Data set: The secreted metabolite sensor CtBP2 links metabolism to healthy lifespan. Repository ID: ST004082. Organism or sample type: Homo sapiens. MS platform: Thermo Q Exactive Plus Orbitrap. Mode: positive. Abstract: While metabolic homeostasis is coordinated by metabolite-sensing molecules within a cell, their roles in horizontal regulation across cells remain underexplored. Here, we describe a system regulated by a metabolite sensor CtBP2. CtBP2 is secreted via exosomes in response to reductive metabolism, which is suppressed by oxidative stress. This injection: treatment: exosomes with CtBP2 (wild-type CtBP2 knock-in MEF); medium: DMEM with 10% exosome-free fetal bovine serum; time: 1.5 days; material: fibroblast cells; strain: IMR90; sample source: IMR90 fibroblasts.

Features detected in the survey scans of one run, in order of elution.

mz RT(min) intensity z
77.023 11.25 1.8e4 -
467.684 11.25 1.6e4 2
182.081 11.25 1.6e4 1
99.044 11.25 1.3e4 -
69.113 11.26 4.6e4 -
252.107 11.26 3.8e4 1
398.068 11.26 1.9e4 1
141.091 11.29 1.4e4 1
164.984 11.30 3.8e4 1
170.979 11.30 1.8e4 -
220.081 11.30 1.2e4 -
475.682 11.32 2.5e4 2
152.969 11.32 1.2e4 -
481.700 11.33 4.6e4 2
87.080 11.33 3.6e4 -
482.690 11.36 2.5e4 2
132.958 11.37 3.8e4 -
238.038 11.37 1.4e4 -
118.086 11.38 1.2e5 -
488.708 11.38 2.7e4 2
169.086 11.38 1.2e4 -
496.195 11.39 1.4e4 -
193.049 11.41 2.9e4 2
385.090 11.41 2.5e4 1
168.979 11.42 8.4e4 1
410.122 11.43 4.0e4 -
533.705 11.44 7.1e4 2
174.076 11.44 2.8e4 1
141.091 11.44 1.4e4 -
496.687 11.47 3.1e4 2
400.144 11.48 8.8e4 1
540.713 11.48 2.6e4 2
113.060 11.48 1.4e4 -
141.091 11.50 1.4e4 -
132.958 11.53 3.7e4 -
548.711 11.53 2.1e4 2
554.729 11.54 2.4e4 2
170.980 11.54 2.2e4 -
141.091 11.55 1.5e4 -
555.718 11.56 2.2e4 2
561.737 11.59 2.9e4 2
541.703 11.59 1.5e4 2
562.216 11.60 1.9e4 1
113.060 11.61 1.2e4 -
118.086 11.64 1.3e5 -
238.038 11.65 6.0e4 1
569.716 11.66 3.2e4 2
489.679 11.66 2.9e4 2
141.091 11.66 1.5e4 -
152.969 11.67 1.6e4 -
562.726 11.70 1.6e4 2
328.138 11.74 1.2e4 1
309.129 11.75 3.7e4 1
118.086 11.76 1.2e5 -
69.113 11.76 4.7e4 -
569.734 11.76 1.6e4 -
164.037 11.79 2.4e4 -
141.091 11.80 1.4e4 -
194.117 11.81 2.2e4 -
170.979 11.81 2.0e4 -
118.086 11.82 1.2e5 -
168.979 11.84 8.5e4 1
132.958 11.84 3.0e4 -
562.708 11.85 1.8e4 2
310.113 11.86 6.1e4 1
469.105 11.86 3.6e4 -
622.729 11.86 1.5e4 2
141.091 11.90 1.5e4 -
169.086 11.90 1.2e4 1
118.086 11.92 1.2e5 -
87.080 11.92 3.8e4 -
642.763 11.92 1.6e4 2
132.958 11.94 2.8e4 -
170.980 11.94 2.5e4 -
152.969 11.94 1.8e4 -
113.060 11.96 1.3e4 -
113.060 12.02 1.3e4 -
69.113 12.04 5.1e4 -
132.958 12.04 3.3e4 -
455.090 12.04 1.6e4 1
141.091 12.04 1.4e4 -
532.187 12.05 1.2e5 1
113.060 12.09 1.4e4 -
381.601 12.12 3.9e4 -
499.116 12.12 2.5e4 1
381.100 12.14 1.3e5 -
169.086 12.14 1.2e4 -
382.098 12.16 1.7e4 2
141.091 12.16 1.4e4 -
282.118 12.18 1.6e4 1
181.987 12.20 6.8e4 1
132.958 12.20 6.0e4 -
136.953 12.20 3.6e4 -
152.969 12.20 2.6e4 -
184.995 12.20 2.3e4 -
104.963 12.20 2.0e4 -
205.988 12.20 1.7e4 -
106.964 12.20 1.6e4 -
172.975 12.20 1.3e4 -
118.942 12.20 1.2e4 -
149.972 12.20 1.2e4 -
141.091 12.22 1.6e4 1
118.086 12.25 1.3e5 -
192.050 12.26 1.6e4 -
515.111 12.26 1.3e4 1
168.979 12.27 1.1e5 1
122.974 12.27 3.1e4 -
180.979 12.27 2.8e4 -
191.972 12.27 2.7e4 -
164.948 12.27 2.6e4 -
90.948 12.27 2.4e4 -
182.958 12.27 2.3e4 -
162.969 12.27 2.2e4 -
196.974 12.27 2.2e4 -
104.963 12.27 2.1e4 -
148.973 12.27 2.0e4 -
106.964 12.27 1.9e4 -
118.942 12.27 1.8e4 -
178.963 12.27 1.6e4 -
163.977 12.27 1.5e4 -
659.984 12.28 1.3e5 1
137.029 12.28 5.5e4 1
120.065 12.28 2.8e4 -
119.019 12.28 2.3e4 1
147.113 12.28 2.2e4 -
123.014 12.28 1.6e4 -
166.986 12.28 1.2e4 -
200.037 12.30 1.2e4 -
141.091 12.32 1.5e4 -
432.166 12.33 1.7e4 2
622.040 12.35 1.3e4 -
148.042 12.36 6.3e4 1
232.004 12.36 3.4e4 1
409.070 12.36 3.2e4 1
425.044 12.36 2.2e4 1
216.030 12.37 1.3e4 -
194.043 12.38 2.9e4 -
113.060 12.39 1.3e4 -
132.958 12.39 3.3e4 -
215.128 12.45 2.1e4 -
152.969 12.48 1.9e4 -
141.091 12.49 1.5e4 -
113.060 12.49 1.2e4 -
118.086 12.51 1.3e5 -
69.113 12.51 5.0e4 -
69.112 12.51 1.2e4 -
164.984 12.55 8.2e4 -
182.995 12.55 3.4e4 -
132.958 12.55 3.2e4 -
141.091 12.57 1.5e4 -
528.192 12.59 1.9e4 -
99.044 12.59 1.3e4 -
355.105 12.60 1.7e4 -
532.154 12.61 4.5e4 2
513.708 12.62 1.3e5 2
424.168 12.62 2.9e4 2
516.186 12.62 2.9e4 2
482.197 12.62 2.5e4 -
132.958 12.66 3.3e4 -
170.980 12.66 2.6e4 -
152.969 12.66 1.9e4 -
118.942 12.66 1.5e4 -
137.029 12.66 1.3e4 -
83.085 12.67 1.5e4 -
113.060 12.70 1.3e4 -
152.969 12.75 1.4e4 -
132.958 12.77 3.9e4 -
141.091 12.77 1.6e4 -
380.111 12.78 1.3e4 -
113.060 12.79 1.2e4 -
118.086 12.81 1.2e5 -
137.029 12.82 1.6e4 -
290.142 12.83 1.4e4 1
132.958 12.84 3.1e4 -
141.091 12.84 1.5e4 -
132.958 12.87 2.4e4 -
152.969 12.87 1.2e4 -
69.113 12.89 5.2e4 -
308.064 12.90 1.9e4 1
169.086 12.91 1.2e4 -
586.221 12.93 6.9e4 2
141.091 12.93 1.6e4 -
594.734 12.93 1.3e4 2
194.048 12.96 1.3e5 -
118.086 12.97 1.2e5 -
205.143 12.97 2.1e4 -
176.037 13.01 3.4e4 1
168.979 13.03 1.1e5 -
170.980 13.03 3.4e4 -
182.958 13.03 2.2e4 -
154.963 13.03 1.3e4 -
132.958 13.05 2.6e4 -
152.969 13.05 1.9e4 -
118.086 13.07 1.2e5 -
141.091 13.07 1.5e4 -
470.143 13.08 2.9e4 -
141.091 13.13 1.5e4 -
113.060 13.16 1.2e4 -
141.091 13.20 1.3e4 1
118.086 13.22 1.2e5 -
